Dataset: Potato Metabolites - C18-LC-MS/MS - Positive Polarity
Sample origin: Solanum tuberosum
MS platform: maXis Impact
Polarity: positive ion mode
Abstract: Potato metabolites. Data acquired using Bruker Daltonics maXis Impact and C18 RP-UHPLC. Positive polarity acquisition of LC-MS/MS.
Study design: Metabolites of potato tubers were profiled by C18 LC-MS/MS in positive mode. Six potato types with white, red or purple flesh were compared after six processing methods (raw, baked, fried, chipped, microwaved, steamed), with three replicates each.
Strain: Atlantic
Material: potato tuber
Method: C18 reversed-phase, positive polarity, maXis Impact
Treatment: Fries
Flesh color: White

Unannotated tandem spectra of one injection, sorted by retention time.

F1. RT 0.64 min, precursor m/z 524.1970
• 119.0487 — 7
• 123.0442 — 17
• 136.0756 — 71
• 137.0784 — 12
• 147.0439 — 16
• 165.0543 — 100
• 166.0570 — 15
• 181.1076 — 8
• 182.0812 — 85
• 183.0836 — 11
• 209.0930 — 5
• 237.0856 — 10
• 265.0818 — 19
• 325.1029 — 8

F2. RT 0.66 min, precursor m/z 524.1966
• 119.0474 — 13
• 123.0442 — 15
• 136.0761 — 80
• 147.0419 — 12
• 165.0539 — 100
• 166.0564 — 10
• 182.0811 — 77
• 183.0844 — 9
• 202.0847 — 7
• 237.0878 — 8
• 265.0814 — 17
• 307.0919 — 7
• 325.0999 — 7
• 332.1379 — 7

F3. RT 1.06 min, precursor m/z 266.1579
• 136.0754 — 74
• 137.0716 — 41
• 137.1080 — 100
• 149.1032 — 37
• 161.1065 — 58
• 175.0851 — 56
• 177.0991 — 28
• 189.1027 — 46
• 191.1195 — 28
• 203.0813 — 35
• 207.1112 — 35
• 219.1130 — 37
• 249.1221 — 40
• 264.1333 — 30

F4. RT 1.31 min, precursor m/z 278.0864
• 86.0592 — 34
• 110.0573 — 20
• 111.0090 — 18
• 120.0801 — 100
• 131.0495 — 14
• 135.0895 — 18
• 147.0901 — 21
• 154.0466 — 14
• 166.0854 — 22
• 188.1180 — 14
• 189.1112 — 48
• 196.0610 — 17
• 213.1133 — 14
• 243.1192 — 16

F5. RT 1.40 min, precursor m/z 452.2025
• 120.0798 — 17
• 148.0742 — 10
• 160.0766 — 12
• 190.0886 — 12
• 204.0644 — 28
• 208.0971 — 18
• 216.0648 — 18
• 226.1061 — 97
• 227.1095 — 17
• 233.0918 — 26
• 269.1132 — 57
• 270.1066 — 10
• 287.1236 — 100
• 288.1270 — 13

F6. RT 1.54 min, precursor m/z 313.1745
• 134.0564 — 17
• 135.0954 — 11
• 136.0982 — 13
• 150.1155 — 20
• 165.1024 — 12
• 177.1004 — 12
• 179.1181 — 14
• 180.1238 — 14
• 209.1277 — 19
• 222.1374 — 12
• 224.1487 — 11
• 279.1293 — 11
• 297.1459 — 11
• 313.1740 — 100

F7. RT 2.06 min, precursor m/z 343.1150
• 108.0448 — 25
• 152.0703 — 25
• 175.1228 — 25
• 201.1145 — 30
• 204.0636 — 28
• 210.0729 — 28
• 218.0768 — 28
• 219.1091 — 25
• 222.0751 — 38
• 238.0683 — 100
• 239.0752 — 28
• 266.0609 — 41
• 308.0726 — 34
• 341.1689 — 40

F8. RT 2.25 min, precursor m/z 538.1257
• 130.0528 — 33
• 179.0524 — 17
• 185.0392 — 19
• 199.0708 — 30
• 199.1042 — 15
• 231.0439 — 100
• 232.0463 — 22
• 235.0236 — 26
• 289.0345 — 23
• 306.0560 — 69
• 308.0890 — 24
• 334.0523 — 45
• 336.0532 — 18
• 377.0574 — 18

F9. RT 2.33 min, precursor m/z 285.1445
• 82.0649 — 12
• 109.0746 — 14
• 120.0709 — 13
• 121.0781 — 12
• 165.0832 — 13
• 189.1037 — 12
• 194.1056 — 23
• 195.1133 — 15
• 195.1482 — 22
• 207.1133 — 13
• 223.1077 — 15
• 266.1410 — 13
• 267.1341 — 21
• 285.1439 — 100

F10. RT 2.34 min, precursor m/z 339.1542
• 133.0741 — 19
• 158.0733 — 13
• 175.0881 — 25
• 187.0927 — 12
• 189.1011 — 17
• 190.0961 — 13
• 205.0933 — 16
• 234.0842 — 14
• 235.1076 — 28
• 236.1083 — 24
• 249.1234 — 13
• 253.1185 — 20
• 262.1209 — 15
• 339.1558 — 100

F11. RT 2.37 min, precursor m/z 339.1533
• 111.0441 — 18
• 133.0727 — 16
• 148.0830 — 19
• 157.0843 — 16
• 161.0699 — 17
• 163.0883 — 17
• 180.0594 — 16
• 189.0976 — 16
• 190.0854 — 18
• 205.0956 — 25
• 217.0963 — 28
• 235.1055 — 23
• 307.1333 — 19
• 339.1539 — 100

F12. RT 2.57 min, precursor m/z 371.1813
• 146.0612 — 6
• 152.0603 — 6
• 189.0676 — 6
• 200.1260 — 6
• 206.0473 — 10
• 208.0919 — 6
• 211.0939 — 6
• 227.1378 — 10
• 240.1201 — 8
• 285.1423 — 14
• 297.1487 — 7
• 353.1925 — 7
• 354.1536 — 7
• 371.1805 — 100

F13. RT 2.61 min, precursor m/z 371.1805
• 84.0790 — 8
• 146.0640 — 7
• 165.1096 — 10
• 179.0809 — 9
• 189.0840 — 9
• 223.1108 — 7
• 227.1382 — 16
• 246.0804 — 7
• 253.1186 — 8
• 259.1433 — 8
• 263.9509 — 7
• 354.1564 — 10
• 369.1606 — 9
• 371.1804 — 100

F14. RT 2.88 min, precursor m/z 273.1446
• 121.0769 — 38
• 135.0917 — 99
• 145.0742 — 50
• 147.0914 — 57
• 148.1007 — 38
• 149.1076 — 45
• 159.0903 — 40
• 165.1019 — 51
• 177.1015 — 100
• 195.1147 — 52
• 219.1105 — 60
• 237.1226 — 39
• 255.1328 — 36
• 273.1418 — 56

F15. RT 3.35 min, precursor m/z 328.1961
• 138.0498 — 16
• 163.1216 — 28
• 178.1114 — 36
• 179.1163 — 86
• 180.1198 — 16
• 191.1178 — 80
• 215.1194 — 14
• 221.1288 — 19
• 233.1306 — 18
• 238.1625 — 14
• 251.1408 — 39
• 269.1481 — 100
• 270.1537 — 19
• 328.1930 — 48

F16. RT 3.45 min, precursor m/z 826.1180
• 146.0605 — 1
• 159.0912 — 2
• 188.0703 — 41
• 189.0746 — 6
• 205.0970 — 21
• 206.0993 — 2
• 540.0011 — 2
• 622.0286 — 100
• 623.0305 — 14
• 624.0302 — 2

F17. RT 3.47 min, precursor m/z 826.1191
• 146.0581 — 4
• 188.0707 — 41
• 189.0744 — 5
• 205.0961 — 20
• 206.1023 — 2
• 329.1339 — 1
• 393.2029 — 1
• 540.0123 — 2
• 622.0289 — 100
• 623.0312 — 13
• 624.0260 — 3

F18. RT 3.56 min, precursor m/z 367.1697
• 122.0622 — 20
• 164.0685 — 21
• 177.1011 — 32
• 179.0820 — 100
• 180.0653 — 21
• 191.0728 — 23
• 215.1190 — 21
• 219.1127 — 21
• 221.0963 — 38
• 238.1182 — 33
• 261.1221 — 23
• 308.1226 — 22
• 348.1599 — 21
• 365.1762 — 35

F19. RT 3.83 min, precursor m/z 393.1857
• 119.0525 — 33
• 147.0450 — 36
• 163.0380 — 35
• 205.0996 — 45
• 241.1339 — 34
• 265.1146 — 45
• 272.0934 — 58
• 274.1068 — 48
• 289.1174 — 36
• 300.0881 — 40
• 324.0880 — 36
• 342.0920 — 47
• 391.1857 — 51
• 393.1840 — 100

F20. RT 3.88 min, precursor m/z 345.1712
• 110.0716 — 100
• 166.0602 — 16
• 167.0924 — 15
• 176.0801 — 23
• 195.0892 — 15
• 199.0890 — 13
• 201.1053 — 14
• 207.1223 — 19
• 218.0934 — 17
• 221.1051 — 32
• 249.0993 — 12
• 267.1050 — 22
• 274.1306 — 13
• 343.1752 — 20

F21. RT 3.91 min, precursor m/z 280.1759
• 149.1065 — 19
• 159.0895 — 26
• 161.1064 — 39
• 162.1131 — 17
• 163.1213 — 30
• 173.1075 — 44
• 175.1225 — 79
• 190.1092 — 28
• 191.1160 — 27
• 203.1174 — 100
• 205.1354 — 20
• 221.1283 — 75
• 223.1431 — 19
• 280.1758 — 20

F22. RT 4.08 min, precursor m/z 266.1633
• 84.0822 — 5
• 91.0551 — 1
• 100.0773 — 1
• 105.0346 — 2
• 112.1123 — 15
• 113.1136 — 2
• 123.0444 — 100
• 124.0474 — 7
• 129.1380 — 3
• 136.0756 — 1
• 137.0590 — 5
• 165.0549 — 7
• 222.1124 — 24
• 223.1154 — 4

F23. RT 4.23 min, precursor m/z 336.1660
• 147.0886 — 39
• 161.1088 — 35
• 163.0827 — 42
• 171.0920 — 37
• 174.0922 — 35
• 177.1050 — 36
• 189.1024 — 81
• 205.0967 — 38
• 217.0969 — 47
• 222.1110 — 44
• 277.1172 — 100
• 301.1259 — 42
• 334.1759 — 48
• 336.1614 — 57

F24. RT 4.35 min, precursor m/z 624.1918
• 127.0390 — 2
• 145.0277 — 4
• 145.0475 — 4
• 163.0387 — 2
• 177.0540 — 21
• 393.9705 — 4
• 413.9776 — 3
• 415.9731 — 2
• 455.9846 — 3
• 475.9922 — 4
• 477.9897 — 6
• 540.0048 — 15
• 558.0142 — 6
• 622.0280 — 100

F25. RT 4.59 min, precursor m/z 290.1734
• 93.0713 — 23
• 124.1119 — 52
• 128.0662 — 18
• 147.0470 — 25
• 149.0235 — 33
• 153.0197 — 20
• 187.0839 — 27
• 202.0881 — 21
• 215.0694 — 100
• 216.0739 — 30
• 243.0654 — 35
• 271.0599 — 35
• 272.0678 — 21
• 290.1760 — 68

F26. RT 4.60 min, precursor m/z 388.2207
• 111.0483 — 23
• 120.0802 — 90
• 124.0425 — 25
• 161.0707 — 23
• 163.0395 — 30
• 166.0898 — 50
• 177.0539 — 100
• 191.0925 — 27
• 195.1433 — 22
• 203.0868 — 22
• 207.1403 — 25
• 248.1241 — 27
• 315.1322 — 23
• 386.1717 — 26

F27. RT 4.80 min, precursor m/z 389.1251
• 84.0452 — 95
• 130.0488 — 80
• 177.0549 — 100
• 182.0250 — 34
• 195.0462 — 35
• 199.0691 — 45
• 213.9977 — 74
• 222.0692 — 67
• 238.0930 — 39
• 241.0354 — 91
• 257.0768 — 35
• 270.0606 — 40
• 323.1027 — 35
• 355.0783 — 58

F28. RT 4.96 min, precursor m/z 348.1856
• 100.0765 — 3
• 112.1114 — 7
• 123.0441 — 100
• 124.0476 — 9
• 129.1395 — 4
• 136.0726 — 2
• 137.0593 — 5
• 164.0723 — 2
• 165.0539 — 19
• 221.1312 — 3
• 222.1122 — 84
• 223.1149 — 13
• 293.1855 — 26
• 294.1884 — 6

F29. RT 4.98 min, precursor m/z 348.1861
• 95.0598 — 4
• 112.1120 — 8
• 123.0443 — 100
• 124.0472 — 9
• 129.1362 — 7
• 137.0593 — 4
• 165.0525 — 22
• 201.0997 — 4
• 222.1121 — 80
• 223.1134 — 13
• 293.1841 — 23
• 294.1890 — 5
• 330.1421 — 4
• 346.1906 — 5

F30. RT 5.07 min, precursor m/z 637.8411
• 84.0468 — 30
• 129.1005 — 100
• 130.0509 — 30
• 147.0751 — 60
• 183.1473 — 34
• 195.0726 — 30
• 212.1017 — 24
• 266.1476 — 29
• 308.1614 — 33
• 325.1851 — 39
• 326.1731 — 31
• 364.1453 — 29
• 423.1826 — 24
• 621.3331 — 30

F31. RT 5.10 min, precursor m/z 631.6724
• 120.0826 — 43
• 129.1019 — 100
• 147.0769 — 32
• 148.0793 — 27
• 183.1499 — 25
• 185.1605 — 28
• 187.1069 — 40
• 246.1494 — 33
• 273.1425 — 27
• 276.1655 — 39
• 320.1942 — 27
• 326.1710 — 26
• 502.2933 — 27
• 570.3208 — 32

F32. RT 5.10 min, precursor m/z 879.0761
• 129.1014 — 19
• 147.0442 — 8
• 185.1629 — 9
• 271.0594 — 100
• 272.0620 — 25
• 289.0693 — 10
• 293.1003 — 8
• 433.1133 — 17
• 725.2042 — 17
• 726.2083 — 7
• 865.4761 — 36
• 865.9767 — 30
• 866.4772 — 19
• 866.9825 — 12

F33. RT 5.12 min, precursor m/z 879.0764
• 129.1022 — 23
• 147.0420 — 20
• 185.1662 — 10
• 246.1442 — 9
• 271.0600 — 100
• 272.0641 — 16
• 289.0710 — 8
• 293.0996 — 9
• 394.1713 — 8
• 433.1106 — 14
• 725.2093 — 21
• 865.4795 — 20
• 865.9769 — 35
• 866.4742 — 19

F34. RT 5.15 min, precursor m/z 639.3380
• 129.1009 — 2
• 145.0289 — 11
• 157.0131 — 2
• 177.0550 — 100
• 178.0580 — 11
• 199.0360 — 4
• 219.1484 — 2
• 222.1115 — 4
• 271.0649 — 2
• 293.1874 — 3
• 311.0759 — 3
• 333.0594 — 4
• 474.2609 — 2
• 639.3368 — 4

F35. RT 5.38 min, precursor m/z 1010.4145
• 110.0712 — 89
• 120.0787 — 19
• 130.0661 — 18
• 159.0905 — 51
• 175.1116 — 25
• 181.1089 — 54
• 209.1039 — 69
• 233.1268 — 20
• 244.1322 — 19
• 262.1290 — 17
• 306.1177 — 30
• 324.1302 — 56
• 991.9085 — 17
• 1010.4139 — 100

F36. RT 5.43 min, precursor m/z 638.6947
• 120.0811 — 15
• 129.1017 — 49
• 147.0750 — 16
• 157.1323 — 20
• 185.1285 — 32
• 222.1123 — 100
• 276.1680 — 17
• 293.1848 — 49
• 298.2124 — 15
• 326.1695 — 13
• 456.2480 — 77
• 457.2441 — 30
• 474.2572 — 49
• 475.2627 — 14

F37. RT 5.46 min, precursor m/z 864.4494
• 185.1651 — 69
• 213.1592 — 100
• 227.1027 — 61
• 326.1712 — 25
• 326.2429 — 28
• 556.3192 — 40
• 653.8523 — 25
• 701.8315 — 88
• 702.3318 — 62
• 758.3703 — 49
• 758.8715 — 30
• 861.4496 — 35
• 862.4437 — 30
• 864.4586 — 45

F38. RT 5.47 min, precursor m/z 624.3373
• 166.0873 — 2
• 289.9426 — 2
• 331.9516 — 4
• 393.9683 — 4
• 413.9762 — 3
• 415.9695 — 2
• 455.9889 — 4
• 457.9791 — 2
• 475.9921 — 4
• 477.9881 — 5
• 540.0054 — 14
• 541.0091 — 4
• 558.0128 — 6
• 622.0281 — 100

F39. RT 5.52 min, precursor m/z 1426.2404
• 110.0703 — 38
• 145.0492 — 17
• 204.0838 — 22
• 271.0553 — 24
• 296.1202 — 21
• 324.1300 — 21
• 377.1526 — 52
• 378.1586 — 31
• 448.1888 — 36
• 563.2166 — 73
• 564.2151 — 28
• 1401.1906 — 18
• 1421.2931 — 17
• 1426.2421 — 100

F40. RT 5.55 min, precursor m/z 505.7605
• 110.0681 — 92
• 119.0500 — 24
• 120.0795 — 61
• 136.0741 — 100
• 143.0848 — 30
• 169.1287 — 23
• 193.0959 — 71
• 237.1335 — 24
• 263.1380 — 63
• 264.1386 — 30
• 350.2108 — 26
• 398.3407 — 37
• 399.3411 — 25
• 503.1971 — 23

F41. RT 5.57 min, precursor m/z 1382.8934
• 159.0929 — 13
• 221.1040 — 20
• 249.0942 — 52
• 250.1014 — 12
• 320.1385 — 34
• 435.1629 — 100
• 436.1605 — 29
• 1238.1835 — 11
• 1296.3041 — 12
• 1358.1969 — 11
• 1377.5717 — 12
• 1378.2266 — 16
• 1378.5665 — 13
• 1382.8905 — 40

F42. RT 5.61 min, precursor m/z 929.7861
• 114.1051 — 46
• 126.0568 — 47
• 145.0504 — 58
• 159.0912 — 100
• 173.1282 — 48
• 201.1192 — 86
• 271.0578 — 58
• 287.0495 — 47
• 302.1294 — 48
• 398.3353 — 47
• 563.2208 — 66
• 706.4474 — 47
• 786.4088 — 58
• 786.4200 — 57

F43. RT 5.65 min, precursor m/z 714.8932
• 129.1037 — 32
• 130.1071 — 21
• 136.0753 — 27
• 183.1489 — 26
• 197.1345 — 21
• 217.0419 — 21
• 254.1614 — 25
• 300.1161 — 28
• 378.7124 — 20
• 510.3170 — 18
• 552.8284 — 100
• 553.3292 — 86
• 553.8349 — 31
• 554.3359 — 30

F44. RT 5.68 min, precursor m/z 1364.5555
• 130.0657 — 29
• 221.1024 — 22
• 249.0969 — 48
• 250.1033 — 24
• 320.1348 — 22
• 435.1615 — 100
• 436.1602 — 29
• 532.2150 — 11
• 645.2938 — 12
• 1358.5334 — 13
• 1358.8895 — 22
• 1359.2346 — 14
• 1359.7529 — 15
• 1364.5625 — 88

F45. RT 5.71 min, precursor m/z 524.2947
• 85.0291 — 5
• 97.0303 — 2
• 109.0270 — 2
• 111.0458 — 2
• 127.0382 — 3
• 129.0536 — 5
• 145.0483 — 5
• 147.0643 — 5
• 163.0594 — 1
• 396.3228 — 1
• 398.3411 — 100
• 399.3432 — 33
• 400.3477 — 7
• 453.7448 — 1

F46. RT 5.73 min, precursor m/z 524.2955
• 85.0316 — 7
• 97.0303 — 4
• 111.0436 — 5
• 127.0394 — 4
• 129.0539 — 7
• 145.0486 — 6
• 163.0457 — 3
• 211.1422 — 3
• 366.3084 — 3
• 383.3394 — 3
• 396.3223 — 3
• 398.3410 — 100
• 399.3438 — 33
• 400.3540 — 5

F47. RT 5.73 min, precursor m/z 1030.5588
• 84.0844 — 3
• 136.0723 — 4
• 192.0833 — 3
• 238.0712 — 3
• 249.1056 — 4
• 271.0577 — 4
• 325.1103 — 4
• 383.3257 — 4
• 698.0719 — 3
• 705.8263 — 4
• 964.4109 — 3
• 1019.9372 — 4
• 1028.9414 — 4
• 1030.5570 — 100

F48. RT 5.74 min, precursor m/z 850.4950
• 136.0703 — 8
• 157.0998 — 6
• 159.0923 — 6
• 159.1188 — 7
• 161.0972 — 7
• 163.0564 — 8
• 187.1138 — 11
• 233.1521 — 20
• 249.0948 — 15
• 276.1607 — 5
• 297.1844 — 15
• 315.1941 — 23
• 848.4733 — 5
• 850.4904 — 100

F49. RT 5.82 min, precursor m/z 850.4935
• 850.4941 — 100
• 850.7007 — 1

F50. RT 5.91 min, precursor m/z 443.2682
• 83.0882 — 1
• 85.0277 — 2
• 88.0390 — 1
• 97.0289 — 3
• 98.0971 — 3
• 111.0434 — 2
• 129.0546 — 5
• 197.1633 — 1
• 325.2315 — 1
• 380.3271 — 1
• 381.3172 — 2
• 398.3407 — 100
• 399.3448 — 30
• 400.3455 — 5

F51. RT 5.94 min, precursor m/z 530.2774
• 85.0279 — 6
• 127.0389 — 7
• 129.0171 — 10
• 136.0756 — 6
• 139.0027 — 5
• 145.0499 — 6
• 147.0290 — 7
• 157.0139 — 6
• 175.0250 — 5
• 273.0570 — 4
• 398.3406 — 100
• 399.3445 — 32
• 400.3450 — 5
• 459.7221 — 5

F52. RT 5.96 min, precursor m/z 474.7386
• 83.0484 — 7
• 98.9831 — 17
• 111.0448 — 14
• 127.0365 — 10
• 151.0142 — 5
• 152.9925 — 4
• 164.9949 — 8
• 209.0174 — 9
• 227.0294 — 8
• 243.0258 — 7
• 398.3407 — 100
• 399.3441 — 36
• 400.3517 — 4
• 472.2173 — 4

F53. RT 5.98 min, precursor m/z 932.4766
• 86.0983 — 3
• 120.0805 — 4
• 129.1010 — 4
• 187.1540 — 4
• 230.1159 — 5
• 298.1715 — 3
• 706.4484 — 7
• 707.4611 — 4
• 787.4192 — 3
• 853.5024 — 3
• 892.5004 — 3
• 914.4716 — 5
• 930.9694 — 3
• 932.4753 — 100

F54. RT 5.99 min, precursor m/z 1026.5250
• 86.0946 — 2
• 87.0845 — 2
• 130.0633 — 2
• 221.1050 — 2
• 415.3093 — 3
• 435.1553 — 3
• 586.3318 — 2
• 706.4718 — 2
• 888.8423 — 2
• 1023.1723 — 2
• 1023.6583 — 2
• 1024.5071 — 3
• 1024.6720 — 2
• 1026.5258 — 100

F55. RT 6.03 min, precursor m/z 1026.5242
• 130.0613 — 6
• 186.0866 — 5
• 192.1154 — 5
• 252.0046 — 7
• 425.2543 — 5
• 661.1746 — 5
• 869.4877 — 7
• 880.9700 — 5
• 916.0012 — 5
• 945.2751 — 5
• 960.1806 — 5
• 991.0147 — 5
• 1024.5319 — 8
• 1026.5261 — 100

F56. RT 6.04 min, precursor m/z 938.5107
• 129.0534 — 1
• 189.0753 — 2
• 335.1326 — 1
• 380.3293 — 2
• 398.3430 — 1
• 399.3414 — 1
• 834.4914 — 1
• 894.5203 — 8
• 895.5219 — 4
• 896.5268 — 1
• 938.5114 — 100

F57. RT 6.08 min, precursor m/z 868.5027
• 91.0551 — 5
• 120.0833 — 5
• 127.0389 — 4
• 136.0747 — 9
• 181.1320 — 4
• 217.1335 — 4
• 218.1422 — 5
• 454.1821 — 4
• 469.5175 — 4
• 524.8120 — 4
• 864.5118 — 13
• 865.5131 — 26
• 866.4979 — 23
• 868.5046 — 100

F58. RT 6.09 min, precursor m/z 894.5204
• 84.0826 — 1
• 95.0501 — 1
• 116.0703 — 2
• 120.0805 — 1
• 143.1155 — 2
• 217.1344 — 1
• 239.1023 — 1
• 245.1309 — 1
• 344.1876 — 1
• 881.9714 — 1
• 885.7874 — 1
• 892.4948 — 1
• 892.6020 — 1
• 894.5196 — 100

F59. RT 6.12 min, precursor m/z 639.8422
• 120.0793 — 49
• 129.1020 — 100
• 136.0752 — 89
• 193.0962 — 29
• 217.1319 — 49
• 218.1460 — 63
• 219.1519 — 42
• 237.1351 — 31
• 242.1801 — 24
• 245.1277 — 66
• 247.1456 — 56
• 344.1979 — 34
• 411.2478 — 27
• 491.2678 — 25

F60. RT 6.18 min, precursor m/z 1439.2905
• 215.1366 — 27
• 245.1274 — 27
• 271.1330 — 26
• 335.8629 — 33
• 1063.5586 — 33
• 1079.4718 — 30
• 1268.4312 — 27
• 1313.0261 — 28
• 1363.8494 — 29
• 1386.6176 — 35
• 1395.0858 — 27
• 1400.9354 — 28
• 1401.8993 — 28
• 1439.2916 — 100

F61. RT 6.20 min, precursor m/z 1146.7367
• 116.0712 — 100
• 120.0840 — 19
• 136.0776 — 24
• 187.1450 — 45
• 215.1370 — 25
• 217.1321 — 41
• 245.1276 — 24
• 360.1916 — 30
• 1090.3376 — 20
• 1133.2449 — 23
• 1133.3037 — 25
• 1133.7189 — 24
• 1142.2434 — 24
• 1145.0143 — 20

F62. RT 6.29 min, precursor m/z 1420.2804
• 86.1002 — 25
• 183.1123 — 18
• 185.0905 — 24
• 217.1323 — 27
• 245.1277 — 31
• 271.0609 — 18
• 1057.7567 — 19
• 1299.6379 — 15
• 1333.1979 — 18
• 1381.5945 — 19
• 1382.2932 — 19
• 1414.3284 — 17
• 1414.6230 — 18
• 1420.2996 — 100

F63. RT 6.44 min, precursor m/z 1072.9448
• 116.0690 — 100
• 117.0760 — 19
• 120.0798 — 20
• 136.0745 — 48
• 185.0917 — 23
• 187.1418 — 22
• 217.1319 — 36
• 229.1520 — 21
• 263.1398 — 17
• 1067.4379 — 22
• 1068.4398 — 19
• 1068.9326 — 28
• 1069.4463 — 26
• 1072.9312 — 20

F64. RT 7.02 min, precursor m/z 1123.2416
• 86.0989 — 27
• 116.0705 — 100
• 120.0798 — 39
• 137.0770 — 24
• 143.1193 — 24
• 171.1102 — 28
• 187.1428 — 29
• 229.1553 — 39
• 288.1268 — 19
• 1076.4187 — 18
• 1120.2469 — 38
• 1120.4949 — 36
• 1120.7542 — 27
• 1121.2396 — 25

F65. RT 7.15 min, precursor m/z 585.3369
• 93.0672 — 8
• 95.0906 — 12
• 123.1152 — 27
• 145.0464 — 10
• 202.1071 — 65
• 203.1067 — 11
• 216.1204 — 18
• 279.9805 — 8
• 324.2170 — 35
• 325.2170 — 22
• 326.1941 — 14
• 371.2173 — 100
• 372.2198 — 25
• 585.3347 — 38

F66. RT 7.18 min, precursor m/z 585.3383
• 115.0388 — 4
• 123.1163 — 15
• 123.1406 — 4
• 124.1216 — 4
• 138.0542 — 4
• 159.0649 — 18
• 176.0876 — 9
• 202.1085 — 7
• 216.1223 — 100
• 217.1250 — 13
• 242.1374 — 5
• 371.2162 — 9
• 409.1451 — 5
• 585.3425 — 19

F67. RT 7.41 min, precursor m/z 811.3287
• 123.0414 — 3
• 129.0571 — 3
• 137.0615 — 3
• 164.0995 — 3
• 409.1617 — 62
• 410.1627 — 13
• 411.1696 — 4
• 412.6587 — 3
• 425.1392 — 100
• 426.1407 — 26
• 427.1357 — 17
• 428.1333 — 4
• 499.8183 — 3
• 573.0105 — 3

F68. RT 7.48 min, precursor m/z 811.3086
• 169.1323 — 5
• 174.0968 — 5
• 190.0896 — 5
• 201.0836 — 5
• 276.8751 — 5
• 286.8660 — 5
• 409.1615 — 23
• 410.1667 — 7
• 425.1374 — 100
• 425.2748 — 7
• 426.1388 — 14
• 427.1388 — 12
• 450.0177 — 5
• 470.9101 — 7

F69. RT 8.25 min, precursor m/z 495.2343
• 121.0643 — 7
• 142.0885 — 4
• 164.9230 — 3
• 184.0736 — 6
• 190.9431 — 3
• 192.0547 — 3
• 269.1285 — 3
• 272.9670 — 3
• 358.0935 — 3
• 409.1613 — 13
• 410.1652 — 3
• 491.1256 — 3
• 493.4903 — 4
• 495.2337 — 100

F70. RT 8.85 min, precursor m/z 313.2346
• 98.9766 — 10
• 105.0346 — 9
• 109.1023 — 8
• 138.0471 — 6
• 145.0704 — 6
• 151.1095 — 8
• 164.9639 — 6
• 167.9706 — 5
• 172.0981 — 6
• 191.1656 — 6
• 195.9540 — 6
• 271.1677 — 7
• 299.0590 — 7
• 313.2329 — 100

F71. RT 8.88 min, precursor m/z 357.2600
• 89.0361 — 16
• 95.0869 — 16
• 97.0651 — 11
• 119.0483 — 20
• 119.0859 — 13
• 125.0965 — 12
• 153.0908 — 13
• 172.9599 — 11
• 179.0239 — 12
• 240.9422 — 10
• 245.2233 — 10
• 253.1609 — 13
• 284.1243 — 13
• 357.2622 — 100

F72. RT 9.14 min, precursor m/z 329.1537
• 91.0569 — 10
• 103.0557 — 16
• 104.9470 — 10
• 105.0341 — 25
• 123.0798 — 10
• 131.0487 — 100
• 137.0607 — 12
• 149.1119 — 13
• 186.1217 — 10
• 191.0822 — 14
• 209.0945 — 98
• 210.0971 — 20
• 226.9123 — 10
• 256.9462 — 11

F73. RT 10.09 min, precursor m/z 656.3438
• 144.0649 — 17
• 147.1159 — 16
• 162.0745 — 51
• 163.0585 — 11
• 261.0369 — 50
• 262.2531 — 14
• 298.2741 — 20
• 524.1606 — 19
• 552.4955 — 100
• 553.4978 — 29
• 553.7697 — 15
• 554.5017 — 19
• 580.2251 — 11
• 636.2906 — 13

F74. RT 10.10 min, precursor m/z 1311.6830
• 162.0753 — 14
• 261.0363 — 23
• 298.2767 — 8
• 324.1275 — 6
• 534.4924 — 6
• 552.4986 — 100
• 553.4998 — 51
• 554.5064 — 9
• 598.1328 — 29
• 599.1391 — 10
• 760.1974 — 9
• 1149.6265 — 12
• 1150.6248 — 11
• 1311.6744 — 16

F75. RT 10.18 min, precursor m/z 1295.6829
• 97.0455 — 8
• 162.0768 — 9
• 261.0383 — 24
• 288.1065 — 8
• 437.0663 — 9
• 536.5029 — 100
• 537.5049 — 58
• 538.5106 — 16
• 598.1355 — 20
• 760.1851 — 13
• 761.1976 — 14
• 1133.6315 — 19
• 1134.6458 — 11
• 1295.6772 — 14

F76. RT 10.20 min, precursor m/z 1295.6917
• 138.0518 — 12
• 145.0440 — 12
• 162.0756 — 22
• 261.0371 — 50
• 298.2832 — 12
• 420.0708 — 14
• 518.4765 — 12
• 536.5019 — 100
• 537.5044 — 62
• 598.1354 — 41
• 599.1384 — 13
• 616.5877 — 12
• 760.1938 — 13
• 1295.7024 — 16

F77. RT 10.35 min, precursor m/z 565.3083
• 102.0002 — 4
• 102.0930 — 13
• 114.0606 — 4
• 123.1165 — 22
• 124.1237 — 4
• 241.1436 — 4
• 260.2354 — 3
• 311.2946 — 30
• 312.2930 — 4
• 368.3510 — 100
• 369.3524 — 12
• 394.3654 — 5
• 394.4259 — 4
• 439.0300 — 3

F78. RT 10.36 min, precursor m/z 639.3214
• 134.1019 — 17
• 175.0128 — 26
• 181.0254 — 37
• 197.0718 — 22
• 243.1561 — 17
• 271.1434 — 22
• 331.1337 — 17
• 369.1799 — 100
• 377.0909 — 18
• 433.1507 — 33
• 583.2510 — 18
• 611.3256 — 21
• 612.3180 — 33
• 639.3202 — 55

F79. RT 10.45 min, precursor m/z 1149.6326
• 97.0278 — 4
• 162.0746 — 12
• 166.2074 — 3
• 261.0360 — 19
• 299.2833 — 4
• 437.0638 — 4
• 534.4949 — 5
• 552.4974 — 100
• 553.4980 — 34
• 554.5036 — 9
• 598.1373 — 11
• 599.1428 — 9
• 812.5447 — 6
• 1149.6289 — 17

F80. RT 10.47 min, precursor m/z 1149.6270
• 162.0751 — 13
• 163.0814 — 2
• 261.0365 — 17
• 272.2594 — 2
• 280.2639 — 3
• 298.2762 — 3
• 437.0725 — 2
• 534.4860 — 5
• 552.4978 — 100
• 553.5007 — 36
• 554.5048 — 8
• 598.1338 — 15
• 599.1413 — 4
• 1149.6262 — 16

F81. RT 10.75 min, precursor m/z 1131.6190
• 162.0784 — 32
• 261.0362 — 43
• 262.2543 — 45
• 263.2545 — 9
• 516.4778 — 52
• 517.4784 — 21
• 534.4875 — 100
• 535.4892 — 48
• 536.4937 — 11
• 598.1382 — 34
• 599.1318 — 10
• 777.5004 — 11
• 953.5422 — 10
• 1131.6188 — 47

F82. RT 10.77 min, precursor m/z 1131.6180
• 162.0767 — 27
• 245.2254 — 9
• 261.0348 — 28
• 262.2538 — 27
• 516.4791 — 48
• 517.4774 — 15
• 518.4785 — 14
• 534.4875 — 100
• 535.4891 — 43
• 536.4959 — 13
• 598.1355 — 19
• 952.5369 — 11
• 953.5374 — 20
• 1131.6226 — 28

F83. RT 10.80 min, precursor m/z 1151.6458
• 119.0187 — 6
• 162.0757 — 22
• 261.0358 — 11
• 283.2733 — 6
• 300.2842 — 6
• 460.0441 — 7
• 554.5145 — 100
• 555.5186 — 38
• 556.5214 — 16
• 557.5278 — 7
• 598.1394 — 20
• 620.1116 — 11
• 621.1225 — 9
• 1151.6382 — 20

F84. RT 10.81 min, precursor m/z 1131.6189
• 162.0755 — 24
• 261.0376 — 19
• 262.2521 — 35
• 263.2529 — 7
• 516.4765 — 44
• 517.4784 — 18
• 534.4867 — 100
• 535.4922 — 39
• 536.4915 — 7
• 598.1367 — 26
• 599.1404 — 8
• 776.5012 — 9
• 952.5338 — 11
• 1131.6201 — 31

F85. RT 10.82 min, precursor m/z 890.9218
• 91.0399 — 10
• 138.0549 — 24
• 145.0485 — 9
• 163.0632 — 12
• 168.0655 — 26
• 186.0785 — 14
• 186.1082 — 10
• 204.0852 — 33
• 366.1371 — 12
• 528.1910 — 10
• 552.4962 — 100
• 553.4974 — 40
• 554.4937 — 12
• 554.5229 — 9

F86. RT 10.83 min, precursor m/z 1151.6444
• 162.0825 — 19
• 261.0355 — 35
• 358.9858 — 14
• 459.0504 — 98
• 460.0552 — 16
• 554.5106 — 84
• 555.5323 — 19
• 598.1439 — 15
• 620.1174 — 100
• 621.1254 — 23
• 663.1493 — 13
• 816.5101 — 14
• 992.5287 — 17
• 1151.6412 — 18

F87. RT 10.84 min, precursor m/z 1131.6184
• 162.0758 — 28
• 163.0797 — 6
• 261.0370 — 36
• 262.2527 — 35
• 516.4766 — 47
• 517.4793 — 26
• 534.4880 — 100
• 535.4911 — 36
• 536.4944 — 8
• 598.1366 — 33
• 599.1393 — 6
• 776.5084 — 6
• 952.5411 — 10
• 1131.6185 — 28

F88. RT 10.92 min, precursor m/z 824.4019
• 102.0564 — 14
• 115.9584 — 17
• 133.0483 — 14
• 138.0536 — 31
• 144.0663 — 21
• 163.0644 — 14
• 168.0675 — 32
• 186.0721 — 17
• 204.0851 — 36
• 298.2775 — 16
• 366.1457 — 22
• 552.4971 — 100
• 553.4966 — 35
• 554.5115 — 31

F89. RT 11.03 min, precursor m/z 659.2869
• 96.0453 — 10
• 139.0559 — 5
• 139.0747 — 5
• 142.9516 — 6
• 186.0676 — 8
• 265.2804 — 5
• 379.9971 — 6
• 395.0830 — 5
• 399.0319 — 6
• 492.9031 — 5
• 513.8240 — 5
• 583.2411 — 9
• 630.2802 — 5
• 659.2855 — 100

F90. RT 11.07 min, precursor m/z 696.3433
• 147.1172 — 6
• 337.0234 — 17
• 393.0859 — 25
• 525.1802 — 18
• 526.1805 — 10
• 581.2413 — 71
• 582.2477 — 15
• 583.2405 — 5
• 637.3047 — 50
• 638.3066 — 14
• 639.3188 — 4
• 659.2866 — 100
• 660.2920 — 4
• 677.2909 — 4

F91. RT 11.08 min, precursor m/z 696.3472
• 161.1354 — 6
• 337.0274 — 6
• 393.0821 — 8
• 469.1167 — 6
• 525.1804 — 19
• 526.1851 — 6
• 581.2423 — 46
• 582.2477 — 21
• 583.2424 — 6
• 637.3036 — 33
• 638.3055 — 14
• 659.2853 — 100
• 660.2928 — 6
• 677.2996 — 6
